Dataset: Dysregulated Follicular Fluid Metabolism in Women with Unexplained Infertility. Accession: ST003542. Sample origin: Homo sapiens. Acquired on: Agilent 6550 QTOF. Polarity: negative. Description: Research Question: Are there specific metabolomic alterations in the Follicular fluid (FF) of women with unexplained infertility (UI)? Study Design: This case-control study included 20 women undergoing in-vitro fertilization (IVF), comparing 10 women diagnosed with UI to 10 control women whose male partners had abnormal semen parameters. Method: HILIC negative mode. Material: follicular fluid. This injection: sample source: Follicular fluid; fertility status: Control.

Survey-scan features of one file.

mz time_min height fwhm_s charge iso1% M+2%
127.0027 12.00 8.7e2 18 - - -
222.8421 12.00 6.2e2 20 - - -
135.0066 12.00 4.8e2 9 - - -
610.0588 12.00 4.2e2 19 - - -
383.0127 12.02 6.4e2 30 - - -
313.0095 12.02 6.1e2 12 - - -
254.0461 12.02 5.6e2 12 - - -
184.9996 12.02 4.9e2 6 - - -
390.9999 12.02 4.8e2 15 - - -
161.0039 12.02 4.7e2 19 - - -
134.9904 12.02 4.1e2 10 - - -
607.1703 12.02 2.4e2 15 - - -
176.9973 12.04 1.0e3 42 - - -
349.0087 12.04 7.6e2 20 - - -
153.0183 12.04 6.2e2 59 - - -
126.9041 12.04 6.1e2 84 - - -
170.0175 12.04 5.3e2 36 - - -
159.0292 12.04 4.9e2 26 - - -
403.0219 12.04 4.2e2 24 - - -
196.9871 12.05 9.6e2 9 - - -
197.0032 12.05 7.4e2 11 - - -
322.9832 12.05 7.3e2 4 - - -
115.0026 12.05 4.8e2 17 - - -
405.0085 12.05 4.0e2 24 - - -
413.0155 12.05 3.8e2 9 - - -
266.9877 12.07 9.5e2 10 - - -
266.1508 12.07 9.3e2 43 - - -
222.9937 12.07 8.8e2 16 - - -
389.0066 12.07 5.3e2 58 - - -
311.0000 12.07 5.0e2 15 - - -
144.0448 12.07 4.5e2 36 - - -
331.0027 12.09 7.5e2 10 - - -
175.8315 12.09 4.4e2 18 - - -
118.9944 12.09 4.2e2 11 - - -
267.0731 12.09 3.6e2 15 - - -
590.3447 12.09 3.0e2 22 - - -
241.0106 12.14 6.8e2 9 - - -
267.1445 12.14 4.2e2 9 - - -
373.0131 12.17 9.1e2 16 - - -
286.9914 12.17 8.5e2 8 - - -
401.0072 12.17 6.3e2 24 - - -
411.0070 12.17 4.7e2 12 - - -
176.0149 12.17 4.1e2 14 - - -
139.0040 12.17 3.0e2 19 - - -
600.2839 12.19 7.2e2 25 - - -
245.0936 12.19 7.1e2 38 - - -
431.3179 12.19 4.8e2 19 - - -
156.9922 12.19 3.7e2 11 - - -
260.9957 12.21 9.8e2 16 - - -
481.3128 12.21 8.9e2 39 - - -
174.0380 12.21 7.7e2 21 - - -
294.9841 12.21 7.0e2 9 - - -
283.0190 12.21 7.0e2 13 - - -
374.0833 12.21 6.4e2 27 - - -
313.0017 12.22 8.1e2 15 - - -
317.0036 12.22 7.6e2 9 - - -
252.9569 12.22 4.8e2 16 - - -
122.0247 12.22 4.4e2 23 - - -
389.0734 12.22 3.7e2 11 - - -
156.8649 12.22 3.7e2 37 - - -
292.0148 12.22 3.7e2 5 - - -
100.9460 12.22 3.1e2 7 - - -
371.1005 12.22 2.9e2 6 - - -
447.0563 12.24 9.3e2 39 - - -
277.0821 12.24 8.5e2 20 - - -
254.0418 12.24 6.1e2 21 - - -
200.9989 12.24 5.6e2 17 - - -
433.0636 12.24 5.0e2 18 - - -
433.0071 12.24 4.3e2 15 - - -
531.3097 12.24 4.1e2 9 - - -
315.0057 12.26 1.0e3 8 - - -
326.1875 12.26 7.0e2 19 - - -
115.0020 12.26 4.3e2 25 - - -
183.1370 12.26 3.4e2 8 - - -
220.8425 12.27 5.7e2 17 - - -
167.0192 12.27 5.0e2 21 - - -
119.9464 12.27 4.8e2 17 - - -
102.9992 12.27 4.3e2 19 - - -
282.0398 12.29 7.0e2 87 - - -
309.1722 12.29 4.9e2 54 - - -
339.2014 12.29 4.3e2 8 - - -
159.0230 12.29 4.3e2 10 - - -
233.0667 12.29 4.2e2 15 - - -
397.0282 12.29 3.9e2 12 - - -
537.4158 12.29 3.0e2 24 - - -
250.9920 12.33 9.4e2 10 - - -
266.1490 12.33 7.5e2 29 - - -
128.0350 12.33 4.8e2 27 - - -
223.0961 12.33 4.3e2 25 - - -
517.3888 12.33 2.8e2 15 - - -
176.0438 12.35 6.0e2 65 - - -
139.0016 12.35 4.8e2 27 - - -
138.8603 12.35 4.7e2 14 - - -
463.0158 12.35 3.9e2 13 - - -
209.9894 12.35 3.8e2 10 - - -
335.9295 12.35 3.5e2 24 - - -
127.0400 12.38 9.5e2 23 - - -
383.0073 12.38 8.8e2 25 - - -
190.0131 12.38 7.4e2 23 - - -
387.0038 12.38 6.4e2 12 - - -
429.0126 12.38 5.2e2 18 - - -
567.3480 12.38 5.0e2 36 - - -
418.9973 12.38 4.9e2 21 - - -
240.9887 12.43 9.8e2 20 - - -
321.0077 12.43 9.6e2 12 - - -
358.9997 12.43 9.1e2 12 - - -
140.9922 12.43 8.2e2 16 - - -
380.9971 12.43 7.1e2 14 - - -
146.9670 12.43 6.8e2 14 - - -
463.3423 12.43 4.7e2 41 - - -
223.0190 12.43 4.7e2 20 - - -
253.8246 12.43 4.2e2 30 - - -
469.9851 12.43 3.6e2 14 - - -
431.0090 12.43 3.5e2 13 - - -
465.3085 12.43 3.5e2 12 - - -
635.0623 12.43 3.4e2 18 - - -
194.9849 12.45 9.9e2 9 - - -
289.0034 12.45 8.4e2 8 - - -
172.9972 12.45 7.8e2 9 - - -
369.0530 12.45 7.5e2 12 - - -
367.1220 12.45 6.1e2 21 - - -
135.0051 12.45 6.1e2 42 - - -
413.0216 12.45 5.5e2 26 - - -
186.8731 12.45 5.0e2 71 - - -
110.0316 12.45 4.5e2 12 - - -
157.0134 12.45 4.2e2 13 - - -
483.3702 12.45 3.8e2 9 - - -
206.9927 12.47 9.3e2 26 - - -
292.9886 12.47 9.3e2 12 - - -
296.9993 12.47 9.2e2 25 - - -
347.0119 12.47 7.7e2 18 - - -
171.0186 12.47 6.3e2 33 - - -
326.1830 12.47 6.3e2 30 - - -
290.0867 12.47 4.8e2 14 - - -
435.0811 12.47 4.7e2 27 - - -
238.9954 12.48 9.0e2 24 - - -
342.9971 12.48 7.1e2 41 - - -
352.9965 12.48 7.1e2 17 - - -
339.1963 12.48 5.3e2 27 - - -
267.1448 12.48 3.9e2 9 - - -
170.0166 12.48 3.5e2 14 - - -
330.9978 12.52 9.6e2 16 - - -
108.0214 12.52 6.9e2 59 - - -
358.9936 12.52 5.4e2 10 - - -
110.9756 12.52 5.2e2 32 - - -
303.0264 12.52 4.3e2 20 - - -
209.0036 12.54 9.2e2 17 - - -
329.0026 12.54 9.1e2 9 - - -
144.9917 12.54 8.8e2 67 - - -
367.0022 12.54 8.7e2 20 - - -
146.0242 12.54 7.6e2 69 - - -
254.0464 12.54 7.2e2 12 - - -
399.0071 12.54 6.9e2 35 - - -
469.9920 12.54 5.4e2 25 - - -
280.9976 12.58 1.0e3 19 - - -
389.0087 12.58 9.8e2 11 - - -
373.0090 12.58 8.1e2 21 - - -
154.8680 12.58 7.0e2 71 - - -
379.0083 12.58 5.7e2 40 - - -
419.0781 12.58 4.3e2 13 - - -
223.0991 12.58 4.3e2 12 - - -
110.0289 12.58 4.2e2 12 - - -
427.0229 12.58 4.0e2 34 - - -
408.9948 12.58 3.6e2 15 - - -
409.0096 12.62 6.5e2 27 - - -
379.0016 12.62 6.5e2 19 - - -
300.0135 12.62 6.4e2 22 - - -
161.0450 12.62 6.4e2 23 - - -
159.0286 12.62 5.0e2 29 - - -
214.0183 12.62 4.9e2 12 - - -
405.0041 12.62 4.5e2 12 - - -
385.1595 12.62 4.4e2 18 - - -
435.0035 12.62 3.7e2 27 - - -
619.2909 12.62 3.6e2 9 - - -
461.0216 12.62 3.5e2 14 - - -
361.0080 12.63 9.3e2 7 - - -
363.0058 12.63 7.7e2 21 - - -
194.9045 12.63 7.5e2 40 - - -
384.9966 12.63 6.3e2 32 - - -
146.9669 12.63 5.8e2 24 - - -
156.9915 12.63 5.0e2 18 - - -
217.7789 12.63 4.9e2 17 - - -
384.1540 12.63 4.1e2 17 - - -
177.8447 12.63 4.0e2 18 - - -
193.0539 12.63 3.8e2 32 - - -
180.8120 12.65 8.3e2 24 - - -
399.0017 12.65 7.8e2 15 - - -
257.0028 12.65 7.7e2 14 - - -
389.0022 12.65 6.9e2 29 - - -
312.2270 12.65 6.3e2 30 - - -
445.0121 12.65 4.5e2 12 - - -
413.0105 12.65 4.4e2 20 - - -
149.0027 12.65 3.5e2 24 - - -
286.9905 12.67 9.9e2 11 - - -
297.0167 12.67 8.0e2 10 - - -
467.3745 12.67 6.1e2 55 - - -
395.0057 12.67 5.9e2 18 - - -
137.0253 12.67 5.2e2 7 - - -
138.8695 12.67 5.2e2 16 - - -
156.8664 12.67 4.9e2 17 - - -
